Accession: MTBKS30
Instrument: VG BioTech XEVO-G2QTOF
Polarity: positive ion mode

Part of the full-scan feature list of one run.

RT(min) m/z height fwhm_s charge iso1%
0.83 122.924 1.1e3 3 - -
0.96 382.083 1.8e2 3 - -
0.99 381.079 1.2e3 3 - -
1.29 132.139 3.6e2 3 - -
1.56 84.043 3.7e1 3 - -
1.63 84.047 6.2e1 7 - -
1.79 77.037 5.0e1 4 - -
1.81 121.064 1.5e3 6 1 13
1.81 91.052 1.3e2 4 - -
1.82 93.068 3.8e2 2 - -
1.82 93.071 1.8e2 5 - -
1.82 91.056 1.4e2 2 - -
1.83 103.053 2.6e2 3 - -
1.84 103.056 1.8e2 2 - -
1.88 86.096 2.2e2 2 - -
2.02 119.047 6.2e1 5 - -
2.04 151.076 3.1e2 4 - -
2.05 91.054 1.3e2 4 - -
2.14 117.037 9.0e1 3 - -
2.22 251.139 2.5e3 3 - -
2.22 135.044 6.2e2 4 - -
2.22 117.034 3.3e2 4 - -
2.23 163.039 2.4e3 4 - -
2.23 145.028 4.9e2 5 - -
2.23 72.080 2.9e2 3 - -
2.23 89.038 1.7e2 6 - -
2.23 164.039 1.6e2 4 - -
2.24 252.147 2.7e2 2 - -
2.29 120.081 1.1e3 2 - -
2.30 166.085 1.5e2 2 - -
2.36 84.045 1.3e2 2 - -
2.41 77.037 8.4e1 2 - -
2.41 98.061 6.0e1 6 - -
2.42 79.059 5.9e1 5 - -
2.43 163.038 1.5e4 5 1 10
2.43 251.139 1.4e4 5 1 15
2.43 234.112 3.7e3 5 1 18
2.43 145.028 3.3e3 5 1 10
2.43 135.043 2.6e3 5 1 7
2.43 117.033 2.1e3 5 1 9
